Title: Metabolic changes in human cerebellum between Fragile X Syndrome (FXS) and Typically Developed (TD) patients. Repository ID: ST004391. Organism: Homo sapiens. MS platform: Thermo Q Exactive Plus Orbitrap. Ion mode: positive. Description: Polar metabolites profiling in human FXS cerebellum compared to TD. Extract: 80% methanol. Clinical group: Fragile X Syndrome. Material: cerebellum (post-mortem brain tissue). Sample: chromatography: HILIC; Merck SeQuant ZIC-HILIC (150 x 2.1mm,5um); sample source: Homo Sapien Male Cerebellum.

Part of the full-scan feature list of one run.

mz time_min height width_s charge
171.113 6.00 1.4e6 7 -
201.087 6.00 5.9e5 15 1
89.079 6.00 2.7e5 61 -
74.097 6.02 6.1e6 16 1
96.081 6.05 2.8e5 9 -
104.071 6.07 5.6e5 16 -
114.111 6.07 3.0e5 89 -
139.123 6.12 3.5e5 9 -
204.087 6.12 3.2e5 16 1
112.051 6.12 3.1e5 12 -
282.120 6.15 5.3e5 15 1
132.102 6.15 3.8e5 16 -
96.081 6.15 2.7e5 12 -
129.102 6.20 5.1e5 95 -
95.061 6.24 3.2e5 10 -
96.081 6.27 3.0e5 13 -
130.159 6.29 1.0e6 6 -
90.092 6.29 4.6e5 7 -
174.039 6.29 4.3e5 13 1
152.057 6.32 6.6e6 12 1
156.991 6.32 1.5e6 31 -
74.097 6.34 6.3e6 6 -
88.076 6.34 5.0e6 18 -
190.013 6.34 2.9e5 15 -
171.113 6.37 1.4e6 6 -
130.159 6.37 1.0e6 12 -
187.108 6.37 8.0e5 19 1
95.061 6.37 3.4e5 7 -
122.081 6.39 3.7e6 50 -
72.081 6.39 1.4e6 10 -
203.139 6.39 5.1e5 12 1
194.118 6.39 3.0e5 296 -
104.071 6.41 6.1e5 23 1
156.981 6.44 7.6e5 12 -
118.086 6.49 8.0e6 12 1
122.081 6.49 4.1e6 7 1
72.081 6.49 2.6e6 10 1
90.092 6.49 5.1e5 15 1
95.061 6.49 3.4e5 10 -
130.086 6.49 2.7e5 12 -
104.071 6.54 5.7e5 22 -
96.081 6.54 2.7e5 9 -
74.097 6.59 6.4e6 19 -
90.092 6.59 5.7e5 9 -
116.071 6.61 7.8e6 4 -
171.113 6.63 1.2e6 28 -
284.099 6.63 5.1e5 12 1
310.176 6.63 3.1e5 16 1
212.091 6.63 2.5e5 13 -
156.991 6.66 1.5e6 23 -
92.037 6.66 3.9e5 39 -
72.081 6.68 5.9e5 35 -
100.112 6.71 7.1e5 7 -
116.067 6.71 5.7e5 6 -
116.074 6.71 2.9e5 15 -
74.097 6.73 7.0e6 10 -
116.071 6.76 7.2e7 12 1
70.066 6.76 2.0e6 7 1
117.068 6.76 2.8e5 9 -
83.061 6.78 3.1e5 25 -
136.022 6.78 2.6e5 57 -
327.158 6.78 2.5e5 12 1
250.051 6.80 1.3e6 16 1
118.123 6.80 2.7e5 56 -
74.097 6.83 6.8e6 7 -
130.159 6.83 9.9e5 29 -
198.089 6.83 3.2e5 12 -
96.081 6.83 2.6e5 22 -
182.081 6.85 6.3e6 12 1
165.055 6.85 1.1e6 12 1
136.076 6.85 1.1e6 12 1
100.112 6.85 6.9e5 23 -
123.044 6.85 3.7e5 10 -
156.991 6.88 1.6e6 9 -
115.123 6.88 5.5e5 64 -
139.123 6.88 3.6e5 79 -
171.113 7.02 1.1e6 41 -
229.155 7.02 3.6e5 13 1
130.159 7.05 9.4e5 9 -
122.081 7.07 3.6e6 26 -
156.991 7.07 1.9e6 15 -
144.982 7.07 9.1e5 6 -
146.980 7.07 3.7e5 6 -
89.079 7.10 2.6e5 10 -
114.092 7.10 2.5e5 16 -
171.149 7.12 3.6e6 332 -
162.112 7.14 4.2e7 12 1
74.097 7.14 7.0e6 15 1
92.037 7.14 3.9e5 38 -
83.061 7.14 3.5e5 42 -
146.118 7.19 7.0e5 7 1
160.133 7.19 6.7e5 12 1
385.129 7.19 3.5e5 13 1
156.991 7.22 2.0e6 10 -
173.092 7.22 7.7e5 13 1
156.981 7.22 7.5e5 35 -
100.112 7.22 6.5e5 37 -
114.092 7.22 2.5e5 19 1
104.071 7.27 6.0e5 39 -
72.081 7.27 4.6e5 9 -
104.071 7.32 6.0e5 12 -
90.092 7.32 4.7e5 35 -
129.102 7.36 3.6e5 42 -
247.058 7.41 5.6e5 10 1
118.087 7.44 7.1e5 34 -
74.097 7.46 6.9e6 15 -
88.076 7.53 4.7e6 6 -
262.128 7.53 5.5e5 10 1
205.068 7.53 4.6e5 13 1
149.023 7.53 3.0e5 74 -
104.071 7.66 5.1e5 15 -
72.081 7.66 3.4e5 7 -
113.108 7.68 3.0e6 40 -
156.991 7.71 1.8e6 25 -
247.140 7.71 9.9e5 12 1
120.065 7.71 2.9e5 9 -
122.081 7.73 3.1e6 19 -
75.100 7.73 3.4e5 40 -
106.087 7.75 2.6e5 16 -
310.113 7.78 2.9e5 10 1
171.113 7.80 8.9e5 16 -
250.051 7.80 8.3e5 12 1
176.092 7.80 3.2e5 10 -
120.066 7.83 3.4e6 10 1
74.097 7.85 7.1e6 13 -
100.112 7.85 7.6e5 12 -
102.055 7.85 5.7e5 10 -
214.012 7.85 3.5e5 9 -
114.066 7.88 1.1e6 4 -
156.077 7.88 1.1e6 9 -
90.092 7.88 4.7e5 17 -
139.988 7.88 2.9e5 17 -
118.086 7.92 4.1e5 30 -
133.074 7.95 1.2e7 7 -
74.097 7.95 6.2e6 9 -
132.092 7.95 2.5e6 13 -
132.086 7.95 1.3e6 14 -
87.056 7.95 2.7e5 14 -
132.082 7.97 1.0e7 14 -
132.085 7.97 3.0e6 16 -
132.062 7.97 2.2e6 14 -
132.065 7.97 1.3e6 13 -
104.107 7.97 6.5e5 17 -
170.033 7.97 5.7e5 16 -
123.041 7.97 3.1e5 121 -
115.051 8.00 5.1e5 14 -
132.077 8.02 1.4e9 14 1
133.074 8.02 1.7e7 14 1
263.146 8.02 1.3e7 9 1
114.066 8.02 7.1e6 14 1
389.179 8.02 2.2e6 10 1
154.058 8.02 1.1e6 13 -
136.048 8.02 7.1e5 13 -
285.128 8.02 6.4e5 10 -
96.081 8.02 2.4e5 135 -
133.080 8.04 6.6e7 10 1
90.055 8.04 1.7e7 10 1
264.143 8.04 2.7e5 7 -
515.213 8.04 2.6e5 10 -
258.110 8.07 2.7e7 14 1
90.055 8.07 1.7e7 10 1
132.071 8.07 8.5e6 14 -
129.066 8.07 5.6e6 6 1
132.084 8.07 3.8e6 13 -
132.027 8.07 1.5e6 13 -
296.066 8.07 7.4e5 17 -
280.092 8.09 1.4e6 17 -
132.067 8.12 1.2e6 16 -
129.066 8.14 1.1e7 9 1
84.045 8.14 2.9e6 4 -
343.164 8.14 1.2e6 20 1
83.061 8.14 1.0e6 9 -
348.070 8.19 5.7e5 14 -
191.040 8.19 3.6e5 10 -
84.045 8.21 9.2e6 6 -
169.058 8.21 3.8e6 7 1
151.048 8.21 4.5e5 17 -
244.022 8.21 4.2e5 19 -
75.100 8.21 4.1e5 27 -
152.032 8.21 2.9e5 16 -
88.076 8.24 5.3e6 24 -
171.076 8.24 1.8e6 16 1
101.071 8.24 1.3e6 16 1
185.032 8.24 9.0e5 17 1
358.164 8.24 2.9e5 14 1
147.076 8.26 9.7e7 10 1
130.050 8.26 7.1e7 9 1
126.022 8.26 4.8e6 7 1
131.053 8.26 3.7e6 12 1
146.092 8.26 6.9e5 7 1
84.045 8.28 1.1e7 9 1
92.037 8.28 3.9e5 61 1
148.073 8.31 7.8e5 14 -
147.070 8.31 7.1e5 16 -
147.072 8.31 6.3e5 13 -
130.046 8.31 4.1e5 12 -
95.061 8.31 3.6e5 51 -
131.047 8.31 2.6e5 16 -
148.080 8.33 5.1e6 9 1
171.149 8.33 3.8e6 61 -
